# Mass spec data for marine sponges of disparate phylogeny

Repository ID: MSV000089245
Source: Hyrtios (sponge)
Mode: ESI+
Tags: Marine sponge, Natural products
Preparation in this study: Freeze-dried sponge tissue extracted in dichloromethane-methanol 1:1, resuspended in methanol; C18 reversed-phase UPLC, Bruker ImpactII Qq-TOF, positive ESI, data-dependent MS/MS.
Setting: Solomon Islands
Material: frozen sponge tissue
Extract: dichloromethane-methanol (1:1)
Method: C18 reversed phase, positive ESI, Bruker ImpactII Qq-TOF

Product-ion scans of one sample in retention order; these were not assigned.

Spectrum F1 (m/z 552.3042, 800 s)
[184.0734   11; 233.0911   6; 320.2220   12; 342.2047   16; 343.2084   4; 482.3249   6; 533.2805   28; 534.2820   9; 550.3110   8; 552.3062   100]

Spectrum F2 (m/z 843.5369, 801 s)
[184.0728   9; 410.3078   5; 798.5587   8; 843.5393   100]

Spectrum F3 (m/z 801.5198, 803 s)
[184.0727   7; 799.5425   37; 801.5226   100]

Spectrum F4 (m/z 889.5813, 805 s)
[95.0848   3; 109.1005   4; 123.1164   5; 137.1321   5; 149.1320   3; 163.1470   3; 175.0749   4; 191.1789   14; 203.1062   6; 205.1950   5; 215.1062   3; 217.1218   3; 229.1221   5; 243.1378   6; 257.1530   4; 271.1690   6; 289.1798   4; 355.2635   5; 367.2629   65; 368.2662   17; 383.2586   6; 385.2735   100; 386.2768   25; 387.2807   4; 427.2843   9; 441.2964   3; 445.2949   11; 446.3004   3; 447.3096   3; 853.5632   4; 854.5665   2; 871.5726   3; 885.5616   3; 886.5710   5; 887.5698   4; 889.5859   2]

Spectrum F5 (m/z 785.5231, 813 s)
[184.0721   21; 783.5087   19; 785.5244   100]

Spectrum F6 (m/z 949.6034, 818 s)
[95.0854   1; 109.1007   1; 123.1163   1; 137.1320   2; 147.0434   2; 149.1320   1; 163.1478   1; 177.0542   1; 191.0701   1; 191.1789   4; 215.1069   1; 227.1070   2; 241.1222   2; 245.1174   2; 255.1382   1; 259.1329   3; 337.2528   5; 338.2570   1; 355.2636   1; 365.2478   100; 366.2513   27; 367.2555   4; 382.2748   2; 383.2584   87; 384.2617   24; 385.2657   3; 397.2743   22; 398.2776   6; 415.2845   21; 416.2884   6; 442.2962   1; 456.3127   1; 474.3216   7; 475.3070   8; 476.3107   2; 949.6083   2]

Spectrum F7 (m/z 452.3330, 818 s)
[191.1784   4; 365.2480   3; 383.2571   3; 449.8186   4; 452.3343   100]

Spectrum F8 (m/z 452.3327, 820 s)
[449.8130   5; 452.3338   100]

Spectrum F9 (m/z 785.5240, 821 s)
[184.0729   6; 783.5110   1; 785.5253   100]

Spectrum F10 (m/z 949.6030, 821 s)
[109.1006   1; 123.1157   1; 137.1319   2; 147.0434   2; 163.1474   1; 177.0543   1; 191.1785   4; 215.1071   1; 227.1057   2; 229.1215   1; 241.1208   2; 245.1169   2; 259.1322   2; 337.2525   6; 338.2549   1; 365.2468   100; 366.2506   25; 367.2550   4; 382.2740   3; 383.2574   84; 384.2611   23; 385.2640   3; 397.2731   20; 398.2763   6; 399.2799   1; 415.2840   21; 416.2880   5; 426.2987   1; 442.2948   2; 456.3121   2; 471.3083   2; 472.3089   1; 474.3207   7; 475.3069   7; 476.3086   2; 949.6080   2]

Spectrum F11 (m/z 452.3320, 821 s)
[95.0856   5; 449.8169   4; 452.3334   100]

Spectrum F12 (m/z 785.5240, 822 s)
[184.0728   4; 313.2734   1; 783.5126   1; 785.5253   100]

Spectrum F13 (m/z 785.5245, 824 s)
[184.0730   4; 313.2734   3; 314.2757   1; 783.5095   1; 785.5246   100]

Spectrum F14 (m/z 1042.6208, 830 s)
[422.2692   13; 423.2725   7; 424.2768   1; 426.3005   1; 454.2957   5; 455.2989   3; 492.3086   9; 493.3130   3; 514.3156   2; 536.2990   3; 537.3018   1; 546.3418   5; 547.3468   4; 566.3403   2; 568.3246   100; 569.3286   31; 570.3305   7; 598.3360   1; 1042.6248   5]

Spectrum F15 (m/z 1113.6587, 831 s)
[422.2687   6; 423.2712   3; 454.2944   3; 455.2991   2; 492.3074   6; 493.3092   2; 536.2977   3; 537.3017   1; 546.3425   2; 547.3448   2; 566.3374   3; 567.3424   1; 568.3239   100; 569.3268   34; 570.3301   6; 584.2993   2; 1113.6615   12]

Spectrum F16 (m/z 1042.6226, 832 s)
[422.2683   30; 423.2716   10; 424.2766   2; 426.3006   1; 438.2631   3; 439.2682   1; 454.2945   8; 455.2977   4; 472.3053   3; 473.3101   1; 486.3192   1; 492.3082   9; 493.3118   3; 510.3202   2; 510.3539   2; 511.3613   1; 514.3159   5; 515.3193   2; 536.2981   3; 546.3409   5; 547.3456   5; 552.2927   2; 566.3393   3; 566.4152   1; 567.3387   1; 568.2675   1; 568.3235   100; 569.3271   30; 570.3298   7; 571.3297   1; 598.3358   1; 1042.6229   5]

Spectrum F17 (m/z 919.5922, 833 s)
[109.1008   4; 123.1162   4; 137.1320   6; 161.0588   7; 175.0746   4; 180.1009   7; 189.0902   7; 191.1793   6; 203.1059   6; 217.1212   4; 229.1222   5; 231.1372   3; 243.1372   9; 271.1699   3; 365.2473   23; 366.2505   6; 367.2622   59; 368.2661   14; 369.2737   4; 383.2574   32; 384.2604   8; 385.2729   24; 386.2758   6; 387.2869   5; 397.2726   4; 415.2831   14; 416.2873   3; 426.2990   13; 427.2976   5; 444.3101   6; 445.2939   100; 446.2972   30; 447.2997   5; 448.2813   24; 449.2845   3; 475.3048   6]

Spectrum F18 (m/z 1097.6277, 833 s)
[422.2686   5; 423.2707   3; 454.2942   2; 455.2985   2; 492.3077   6; 493.3103   3; 536.2980   3; 537.3024   1; 546.3423   3; 547.3453   3; 548.3394   1; 551.2876   1; 552.2936   2; 566.3376   3; 567.3402   2; 568.3239   100; 569.3274   34; 570.3286   7; 1097.6285   11]

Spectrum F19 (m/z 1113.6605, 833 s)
[184.0717   2; 422.2673   6; 423.2717   4; 454.2955   2; 455.2981   2; 492.3088   6; 493.3132   2; 536.2974   3; 546.3411   3; 547.3459   2; 566.3339   5; 567.3375   2; 568.3235   100; 569.3269   30; 570.3318   5; 582.3383   2; 584.2983   5; 585.2988   2; 1113.6593   11]

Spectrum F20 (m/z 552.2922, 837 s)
[492.2751   6; 533.2797   22; 534.2828   6; 550.3099   7; 552.2938   100]

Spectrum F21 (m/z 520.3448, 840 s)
[81.0699   4; 95.0856   5; 109.1010   7; 123.1162   5; 137.1313   6; 191.1780   11; 365.2469   4; 383.2595   6; 422.3057   5; 486.3222   7; 488.3180   6; 502.3372   5; 518.3591   9; 520.3461   100]

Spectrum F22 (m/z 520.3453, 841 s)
[89.0411   5; 95.0852   6; 105.0692   5; 109.1005   5; 123.1163   5; 137.1318   7; 191.1782   11; 383.2563   8; 422.3043   5; 486.3220   6; 488.3181   5; 518.3588   9; 520.3449   100]

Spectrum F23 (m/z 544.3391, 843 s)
[93.0693   1; 95.0848   2; 107.0845   2; 121.1009   2; 137.1311   1; 170.0802   2; 260.2010   2; 284.1279   3; 320.2210   100; 321.2242   20; 322.2279   2; 422.2685   14; 423.2708   4; 440.3143   2; 454.2942   6; 470.3252   2]

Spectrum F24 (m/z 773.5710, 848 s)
[137.1314   3; 184.0727   30; 191.1795   3; 219.1377   4; 231.1376   7; 233.1513   3; 245.1530   9; 259.1690   3; 273.1835   4; 287.1992   4; 369.2784   53; 370.2827   12; 387.2888   100; 388.2921   30; 389.2940   4; 771.5453   3]

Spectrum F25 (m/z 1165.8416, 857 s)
[137.1326   3; 145.0645   3; 159.0800   4; 163.1478   6; 173.0957   3; 191.1791   40; 192.1828   7; 213.1264   4; 227.1423   4; 245.2254   3; 275.2359   3; 349.2522   14; 350.2562   3; 351.2680   86; 352.2715   23; 353.2802   6; 367.2627   10; 369.2785   100; 370.2817   26; 371.2879   6; 429.3001   56; 430.3033   15; 701.5283   3; 719.5408   34; 720.5442   17; 721.5481   6; 735.5344   13; 736.5403   7; 737.5505   68; 738.5545   36; 739.5573   8; 795.5562   3; 797.5712   3; 1105.8229   3; 1106.8298   3; 1165.8445   95]

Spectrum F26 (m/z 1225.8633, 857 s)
[137.1311   2; 149.0958   2; 159.0802   3; 163.0754   2; 163.1476   3; 187.1108   2; 191.1789   25; 192.1821   3; 213.1265   4; 227.1427   3; 349.2524   2; 351.2678   71; 352.2714   18; 353.2757   3; 369.2784   100; 370.2822   24; 371.2862   3; 411.2907   2; 429.2999   35; 430.3028   10; 719.5398   10; 720.5444   6; 721.5503   2; 737.5500   18; 738.5539   8; 739.5585   3; 779.5622   9; 780.5662   5; 781.5722   2; 797.5716   24; 798.5756   13; 799.5809   4; 1165.8453   14; 1166.8481   10; 1167.8541   5; 1225.8672   16]

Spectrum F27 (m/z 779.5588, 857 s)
[95.0850   5; 109.1008   5; 121.0644   10; 123.1160   4; 137.1318   5; 145.0638   3; 147.0802   3; 159.0800   7; 163.1471   3; 173.0955   6; 184.0726   18; 187.1110   4; 191.1788   15; 192.1827   2; 199.1109   4; 201.1262   3; 213.1273   16; 214.1306   3; 227.1425   9; 229.1940   5; 269.2259   4; 333.2567   3; 349.2527   29; 350.2561   9; 351.2677   100; 352.2715   25; 353.2771   4; 367.2636   3; 369.2789   8; 370.2815   2; 411.2891   3; 469.3106   4; 719.5403   25; 720.5439   13; 721.5486   3; 779.5626   68]

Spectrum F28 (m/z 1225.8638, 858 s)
[149.0956   2; 159.0799   2; 163.0747   3; 163.1475   2; 191.1789   24; 192.1822   3; 213.1265   5; 227.1420   3; 269.2261   2; 349.2514   2; 351.2677   74; 352.2714   18; 353.2770   3; 369.2783   100; 370.2818   25; 371.2872   4; 387.2893   2; 411.2889   3; 429.2997   34; 430.3029   9; 719.5414   9; 720.5438   5; 721.5496   2; 737.5517   15; 738.5540   7; 739.5588   2; 779.5620   18; 780.5645   10; 781.5706   4; 797.5721   22; 798.5747   11; 799.5777   3; 1165.8447   12; 1166.8494   10; 1167.8527   4; 1225.8667   13]

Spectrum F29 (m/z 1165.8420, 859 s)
[137.1317   3; 159.0804   4; 163.0744   4; 163.1476   5; 173.0954   3; 187.1116   3; 191.1791   38; 192.1820   4; 205.1948   3; 213.1265   5; 227.1431   4; 245.2263   3; 349.2517   14; 350.2552   4; 351.2677   89; 352.2708   26; 353.2793   4; 367.2627   11; 369.2785   100; 370.2827   25; 371.2878   5; 429.2997   51; 430.3031   16; 719.5400   31; 720.5442   16; 721.5488   6; 735.5358   11; 736.5370   7; 737.5505   62; 738.5543   33; 739.5585   8; 779.5615   5; 797.5713   3; 1105.8251   4; 1106.8279   3; 1165.8448   88]

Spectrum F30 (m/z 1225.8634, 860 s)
[149.0950   2; 159.0797   3; 163.0746   2; 163.1474   3; 191.1788   20; 192.1820   3; 213.1269   6; 227.1423   2; 269.2252   2; 349.2524   3; 351.2679   67; 352.2714   19; 353.2776   3; 369.2784   100; 370.2816   25; 371.2867   3; 387.2896   5; 401.3050   4; 411.2882   3; 429.2995   30; 430.3036   7; 719.5391   11; 720.5437   4; 737.5500   14; 738.5544   8; 739.5577   2; 779.5606   20; 780.5635   9; 781.5693   4; 797.5712   20; 798.5750   11; 799.5773   3; 1165.8453   10; 1166.8484   8; 1167.8530   3; 1225.8667   12]

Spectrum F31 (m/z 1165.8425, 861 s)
[149.1318   4; 159.0802   4; 163.1478   6; 173.0954   3; 191.1787   41; 192.1823   7; 213.1259   4; 227.1427   5; 245.2258   4; 349.2525   13; 350.2570   4; 351.2677   98; 352.2714   21; 353.2816   6; 367.2628   11; 369.2784   100; 370.2818   26; 371.2884   5; 401.3044   4; 429.2996   52; 430.3027   15; 719.5401   37; 720.5443   19; 721.5513   7; 735.5347   14; 736.5404   7; 737.5506   67; 738.5541   38; 739.5575   9; 779.5616   17; 780.5647   7; 1105.8243   5; 1165.8451   90]

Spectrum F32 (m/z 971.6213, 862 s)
[83.0099   5; 191.1790   3; 351.2676   10; 352.2715   3; 369.2784   18; 370.2820   6; 383.2939   4; 384.2982   2; 391.2605   43; 392.2639   11; 393.2675   1; 401.3049   17; 402.3085   7; 403.3118   1; 409.2716   5; 410.2747   1; 423.2866   24; 424.2905   6; 441.2980   4; 442.3013   1; 451.2819   13; 452.2851   4; 483.3082   23; 484.3120   6; 485.3153   1; 488.3732   2; 509.2859   2; 511.3029   100; 512.3064   31; 513.3096   6; 971.6236   13]

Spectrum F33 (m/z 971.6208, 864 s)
[83.0098   4; 191.1790   4; 351.2682   11; 352.2709   3; 367.2629   3; 369.2786   15; 370.2819   6; 383.2940   4; 384.2986   1; 391.2603   41; 392.2639   10; 393.2682   1; 401.3051   16; 402.3083   7; 403.3104   1; 409.2711   6; 410.2741   2; 423.2865   27; 424.2902   7; 425.2918   1; 427.2845   2; 441.2981   4; 442.3006   2; 451.2819   14; 452.2856   4; 483.3079   27; 484.3116   7; 485.3167   1; 488.3376   2; 488.3732   4; 509.2874   10; 510.2908   3; 511.3024   100; 512.3062   30; 513.3109   5; 971.6220   14]

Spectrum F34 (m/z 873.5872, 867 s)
[95.0851   2; 109.1008   2; 123.1162   2; 137.1321   3; 149.1324   2; 159.0799   1; 163.1474   2; 177.0906   3; 191.1790   6; 205.1224   2; 205.1946   2; 227.1427   2; 231.1380   3; 245.1531   3; 255.1746   2; 259.1689   2; 273.1845   5; 323.2730   3; 333.2581   2; 341.2834   4; 351.2681   30; 352.2712   8; 367.2628   2; 369.2784   100; 370.2821   25; 371.2846   3; 387.2889   50; 388.2925   14; 389.2964   2; 401.3048   4; 402.3084   1; 423.2873   6; 424.2905   3; 427.2842   2; 483.3086   12; 484.3115   6]

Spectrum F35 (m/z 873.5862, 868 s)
[95.0851   2; 109.1010   2; 123.1163   2; 131.0847   2; 137.1322   3; 163.1476   2; 177.0904   3; 191.1790   6; 205.1216   2; 205.1949   2; 213.1272   2; 227.1430   2; 231.1381   3; 245.1533   3; 259.1690   2; 273.1848   4; 323.2732   3; 333.2580   2; 341.2844   4; 351.2681   29; 352.2714   8; 367.2628   2; 369.2787   100; 370.2824   27; 371.2863   3; 383.2949   2; 387.2892   50; 388.2930   14; 389.2960   2; 401.3058   4; 402.3092   2; 423.2870   7; 424.2908   3; 427.2854   2; 483.3080   13; 484.3112   6]

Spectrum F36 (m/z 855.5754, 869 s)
[95.0489   3; 95.0851   3; 109.1008   5; 123.1162   3; 137.1323   5; 149.1319   3; 159.0809   3; 163.0752   6; 163.1480   5; 177.0907   4; 184.0734   16; 189.0914   3; 191.1792   20; 192.1827   4; 203.1062   7; 205.1952   6; 215.1064   3; 217.1230   3; 229.1223   7; 231.1379   3; 243.1381   5; 243.2105   4; 271.1696   8; 351.2681   28; 352.2718   8; 367.2633   50; 368.2670   12; 369.2790   100; 370.2827   26; 371.2870   4; 427.2850   36; 428.2881   10; 469.2912   6; 487.3056   13; 488.3112   3; 855.5789   3]

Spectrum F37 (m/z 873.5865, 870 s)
[95.0854   2; 109.1012   2; 123.1164   2; 137.1322   4; 163.1483   2; 177.0913   3; 184.0733   2; 191.1794   7; 205.1224   2; 205.1944   2; 231.1375   3; 245.1532   3; 273.1849   4; 323.2737   3; 333.2574   2; 341.2842   4; 351.2686   29; 352.2718   7; 367.2639   5; 369.2790   100; 370.2825   24; 371.2867   3; 383.2955   2; 387.2895   53; 388.2931   14; 389.2975   2; 401.3059   5; 402.3097   3; 423.2877   11; 424.2909   4; 427.2846   3; 441.2978   2; 483.3085   21; 484.3120   10; 485.3149   2; 487.3067   2]

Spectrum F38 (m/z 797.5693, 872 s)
[95.0849   2; 109.1007   2; 121.1007   2; 135.1160   2; 137.1323   3; 149.1318   2; 159.0798   2; 163.1474   3; 184.0729   25; 185.0757   2; 191.1790   12; 192.1808   2; 205.1954   1; 213.1273   3; 227.1431   2; 351.2680   36; 352.2714   10; 353.2804   2; 369.2787   19; 370.2827   6; 387.2894   5; 388.2922   2; 409.2713   100; 410.2751   26; 411.2848   6; 412.2896   2; 427.2823   3; 463.3198   3; 719.5414   5; 720.5457   4; 737.5504   11; 738.5565   6; 739.5572   2; 794.6049   1; 795.5541   4; 797.5739   20]

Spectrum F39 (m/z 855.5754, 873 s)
[95.0852   3; 107.0481   3; 109.1011   4; 123.1170   4; 137.1320   5; 149.1321   3; 163.0743   7; 163.1478   4; 177.1625   3; 184.0727   20; 189.0900   4; 191.1788   23; 192.1821   3; 203.1063   5; 205.1955   5; 213.1260   4; 215.1058   3; 229.1221   5; 243.1386   5; 243.2104   3; 257.1543   3; 271.1688   6; 351.2680   26; 352.2721   6; 367.2631   47; 368.2666   15; 369.2786   100; 370.2822   25; 371.2877   5; 427.2848   41; 428.2871   11; 469.2934   6; 487.3065   13; 488.3099   5]

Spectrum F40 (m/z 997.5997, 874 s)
[83.0100   2; 191.1785   1; 351.2677   3; 369.2782   6; 370.2821   2; 391.2603   14; 392.2636   3; 409.2713   2; 451.2813   5; 452.2850   1; 504.3321   1; 505.3350   1; 506.3560   1; 509.2869   100; 510.2905   31; 511.3015   44; 512.3056   12; 513.3148   4; 995.5895   2; 997.5997   2]
